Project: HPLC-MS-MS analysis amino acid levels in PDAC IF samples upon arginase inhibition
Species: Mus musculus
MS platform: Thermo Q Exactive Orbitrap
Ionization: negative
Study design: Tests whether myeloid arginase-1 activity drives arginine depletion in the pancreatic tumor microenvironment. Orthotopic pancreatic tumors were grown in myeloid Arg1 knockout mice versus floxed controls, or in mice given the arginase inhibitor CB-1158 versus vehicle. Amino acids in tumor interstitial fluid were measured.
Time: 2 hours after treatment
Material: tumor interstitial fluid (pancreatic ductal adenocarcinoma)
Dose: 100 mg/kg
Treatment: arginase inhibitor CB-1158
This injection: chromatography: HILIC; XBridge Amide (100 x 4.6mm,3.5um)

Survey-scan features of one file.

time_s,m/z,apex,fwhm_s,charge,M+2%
749,88.6341,3.6e4,9,-,-
749,130.0921,2.5e4,34,-,-
749,119.0392,2.3e4,15,-,-
749,133.0194,1.7e4,23,-,-
751,74.0249,6.0e5,15,-,-
752,88.9929,1.1e5,7,-,-
752,89.0154,6.4e4,17,-,-
752,219.0074,1.8e4,109,-,-
752,277.1812,1.7e4,9,-,-
754,125.9002,4.7e4,31,-,-
754,269.2486,2.0e4,23,-,-
755,98.9718,7.5e5,15,-,-
755,141.0114,6.6e4,43,-,-
755,140.9863,2.8e4,17,-,-
757,119.0171,7.0e5,11,-,-
757,138.0508,2.4e4,14,-,-
757,140.9729,2.2e4,14,-,-
757,123.0565,2.1e4,58,-,-
757,226.0123,1.7e4,18,-,-
759,60.0198,2.5e4,10,-,-
759,223.0954,2.2e4,74,-,-
759,121.0822,1.7e4,75,-,-
760,61.0203,3.8e4,15,-,-
762,89.0357,6.3e4,27,-,-
762,96.9221,1.8e4,22,-,-
763,103.0400,5.3e5,10,-,-
763,98.9668,4.3e5,141,-,-
763,92.9280,1.8e5,31,-,-
763,94.9251,1.2e5,42,-,-
763,108.9019,7.6e4,136,-,-
763,238.9116,3.5e4,27,-,-
763,140.9551,2.5e4,33,-,-
763,124.0016,2.3e4,56,-,-
763,136.1013,2.2e4,7,-,-
763,198.9755,2.2e4,10,-,-
764,74.0249,5.9e5,16,-,-
764,88.9937,1.0e5,18,-,-
764,89.0371,5.4e4,7,-,-
764,285.2708,1.9e4,77,-,-
766,119.0171,6.6e5,12,-,-
766,228.9935,8.5e4,127,-,-
766,141.0114,6.5e4,53,-,-
766,141.0124,6.0e4,36,-,-
766,323.1463,2.4e4,15,-,-
766,270.9350,2.3e4,61,-,-
766,227.9997,2.2e4,114,-,-
766,445.1874,2.0e4,19,-,-
766,177.9490,1.9e4,32,-,-
766,234.0982,1.9e4,46,-,-
766,233.9243,1.8e4,23,-,-
766,149.0609,1.8e4,117,-,-
766,257.1142,1.7e4,36,-,-
768,89.0471,9.7e4,12,-,-
768,178.9451,7.6e4,39,-,-
768,236.9161,3.6e4,33,-,-
768,141.0624,2.5e4,63,-,-
768,296.9375,2.0e4,51,-,-
768,96.9601,1.9e4,30,-,-
769,140.9863,2.9e4,19,-,-
769,138.1540,1.7e4,33,-,-
772,89.0148,6.6e4,9,-,-
773,156.9842,3.1e4,92,-,-
773,294.9418,2.6e4,79,-,-
773,130.0824,2.3e4,66,-,-
773,290.9042,2.0e4,32,-,-
775,125.9002,4.5e4,21,-,-
775,61.0203,3.4e4,6,-,-
776,101.0244,8.2e5,24,-,-
776,75.0089,3.7e5,172,-,-
776,89.0474,9.7e4,15,-,-
776,227.9900,1.7e4,18,-,-
778,130.0919,2.2e4,27,-,-
778,260.9525,1.7e4,24,-,-
779,119.0171,6.6e5,35,-,-
783,355.9784,2.0e4,20,-,-
784,156.9857,2.5e4,20,-,-
786,92.0346,1.3e5,41,-,-
786,140.9861,2.6e4,8,-,-
787,89.0218,2.6e5,11,-,-
787,89.0148,5.5e4,24,-,-
787,135.0301,3.1e4,55,-,-
787,141.0798,1.8e4,12,-,-
789,75.0089,4.1e5,12,-,-
789,89.0352,7.2e4,33,-,-
790,127.0013,1.6e5,39,-,-
790,89.0018,1.1e5,17,-,-
792,103.0400,6.2e5,35,-,-
792,119.0728,1.8e4,102,-,-
793,136.1015,2.1e4,44,-,-
793,398.0319,1.9e4,73,-,-
793,336.9714,1.7e4,11,-,-
795,101.0243,7.9e5,14,-,-
795,142.9986,5.7e4,9,-,-
795,140.9861,2.4e4,8,-,-
795,141.0623,2.3e4,85,-,-
795,396.9839,2.1e4,71,-,-
796,74.0249,5.3e5,14,-,-
796,89.0474,1.1e5,29,-,-
798,89.0348,6.4e4,9,-,-
798,155.0084,2.0e4,81,-,-
801,125.9002,5.2e4,21,-,-
801,140.9863,3.1e4,43,-,-
801,170.9023,2.0e4,35,-,-
801,105.9604,1.7e4,47,-,-
802,89.0220,2.7e5,37,-,-
802,122.0248,5.8e4,141,-,-
802,141.0113,5.4e4,55,-,-
802,130.0824,2.2e4,56,-,-
802,138.0881,2.0e4,26,-,-
802,238.9116,1.9e4,33,-,-
804,101.0243,7.7e5,12,-,-
804,75.0089,4.1e5,17,-,-
804,88.9942,9.8e4,18,-,-
804,119.0306,3.2e4,38,-,-
805,142.9987,5.8e4,32,-,-
805,312.8980,2.1e4,68,-,-
805,260.9524,2.0e4,29,-,-
805,132.9003,1.9e4,37,-,-
807,146.9660,1.4e5,68,-,-
807,290.9045,2.0e4,76,-,-
807,100.0404,1.8e4,103,-,-
808,89.0150,7.7e4,36,-,-
808,254.0155,2.5e4,109,-,-
810,89.0335,5.1e4,11,-,-
813,101.0244,8.3e5,20,-,-
814,114.9364,4.6e4,6,-,-
814,233.9243,2.2e4,50,-,-
814,267.0906,1.7e4,11,-,-
816,89.0436,4.4e4,20,-,-
818,60.0197,3.1e4,12,-,-
819,75.0089,4.3e5,21,-,-
819,121.0313,5.8e4,33,-,-
819,77.0157,1.7e4,12,-,-
821,89.0016,1.1e5,15,-,-
821,89.0337,6.8e4,9,-,-
822,119.0171,7.0e5,23,-,-
822,121.0140,2.2e4,33,-,-
824,125.9000,3.4e4,15,-,-
824,278.9286,2.2e4,21,-,-
825,89.0476,1.0e5,15,-,-
827,294.0284,1.8e4,49,-,-
828,92.0346,1.5e5,43,-,-
828,287.9115,2.6e4,102,-,-
830,114.9363,3.5e4,12,-,-
830,130.0925,2.1e4,56,-,-
830,167.0235,2.1e4,26,-,-
833,89.0150,7.2e4,29,-,-
833,142.9987,4.1e4,11,-,-
833,130.0601,1.8e4,53,-,-
837,125.9001,5.7e4,12,-,-
837,241.2174,1.9e4,12,-,-
837,227.9899,1.7e4,55,-,-
839,89.0474,1.1e5,11,-,-
839,122.0248,6.7e4,39,-,-
840,101.0243,8.3e5,12,-,-
840,156.9842,2.8e4,38,-,-
842,178.8436,9.8e4,46,-,-
842,180.8404,8.8e4,33,-,-
842,270.7785,6.8e4,42,-,-
842,125.9001,5.9e4,6,-,-
842,119.0307,3.6e4,46,-,-
842,135.0298,2.6e4,23,-,-
842,96.9601,2.0e4,68,-,-
842,279.9969,1.9e4,61,-,-
842,105.9604,1.8e4,32,-,-
843,176.8434,1.5e5,46,-,-
843,295.0255,8.0e4,56,-,-
843,178.8402,5.9e4,30,-,-
843,254.9745,4.1e4,62,-,-
843,78.9192,2.3e4,97,-,-
843,332.9515,2.3e4,100,-,-
843,80.9172,2.1e4,93,-,-
843,182.8371,1.8e4,32,-,-
843,202.0264,1.8e4,47,-,-
845,89.0369,4.6e4,35,-,-
845,253.9777,2.7e4,59,-,-
845,158.0459,2.1e4,78,-,-
846,75.0089,5.0e5,12,-,-
846,371.0064,2.3e4,33,-,-
846,355.9782,2.3e4,32,-,-
846,118.0412,1.9e4,142,-,-
846,320.9972,1.7e4,55,-,-
848,126.9051,3.4e5,114,-,-
848,88.9935,1.1e5,8,-,-
848,268.7789,7.8e4,46,-,-
848,89.0342,7.0e4,18,-,-
848,141.0117,5.1e4,29,-,-
848,125.9001,4.4e4,11,-,-
848,119.0315,3.3e4,11,-,-
848,156.0303,1.8e4,46,-,-
851,235.9536,1.0e5,67,-,-
851,256.9610,4.4e4,59,-,-
851,114.9362,4.4e4,11,-,-
851,195.9059,2.2e4,58,-,-
851,310.9022,2.1e4,70,-,-
851,272.7756,2.1e4,79,-,-
851,277.1810,1.7e4,50,-,-
852,119.0171,6.6e5,12,-,-
852,89.0013,9.7e4,12,-,-
852,122.0247,8.1e4,9,-,-
852,137.0967,1.9e4,6,-,-
852,366.8860,1.9e4,15,-,-
854,101.0243,8.5e5,18,-,-
854,75.0089,4.7e5,8,-,-
854,92.0346,1.8e5,32,-,-
854,88.9942,1.0e5,32,-,-
854,89.0151,7.0e4,17,-,-
855,236.9529,8.1e4,85,-,-
855,89.0436,4.6e4,14,-,-
855,272.8831,2.1e4,65,-,-
855,86.0253,1.8e4,47,-,-
855,74.0330,1.8e4,47,-,-
857,250.9816,6.7e5,82,-,-
857,119.0171,6.7e5,12,-,-
857,252.9785,3.0e5,84,-,-
857,293.0286,2.0e5,55,-,-
857,89.0478,1.1e5,11,-,-
857,328.9592,8.2e4,65,-,-
857,320.0478,6.2e4,52,-,-
857,330.9558,5.3e4,102,-,-
857,313.9312,4.0e4,49,-,-
857,373.0029,2.0e4,21,-,-
857,130.0913,1.9e4,15,-,-
857,88.6347,1.9e4,37,-,-
859,75.0089,4.5e5,11,-,-
859,278.0006,1.4e5,63,-,-
859,136.1015,1.7e4,41,-,-
860,251.9805,5.6e4,61,-,-
860,90.0307,2.2e4,11,-,-
862,89.0377,4.1e4,9,-,-
862,192.0667,1.7e4,30,-,-
863,89.0020,1.1e5,6,-,-
865,213.0045,1.7e4,26,-,-
866,158.9953,2.1e4,11,-,-
866,115.0209,2.0e4,18,-,-
866,124.9999,1.7e4,27,-,-
869,89.0218,2.5e5,8,-,-
871,125.9002,6.2e4,20,-,-
871,114.9362,3.4e4,6,-,-
872,130.0510,2.1e5,265,-,-
872,88.9933,1.1e5,18,-,-
874,156.9854,2.6e4,14,-,-
874,89.4172,1.9e4,61,-,-
877,75.0089,5.1e5,21,-,-
877,141.0113,5.1e4,27,-,-
877,60.0199,2.9e4,14,-,-
877,200.9860,2.4e4,18,-,-
878,89.0481,1.1e5,20,-,-
880,236.9163,1.9e4,24,-,-
880,294.0293,1.8e4,14,-,-
881,88.9934,1.1e5,9,-,-
881,125.8999,6.5e4,20,-,-
881,119.0307,4.3e4,53,-,-
884,89.0552,1.0e5,27,-,-
884,360.7151,2.1e4,15,-,-
886,92.0346,2.1e5,20,-,-
887,362.7144,2.0e4,12,-,-
887,154.9967,1.7e4,18,-,-
892,75.0089,5.6e5,14,-,-
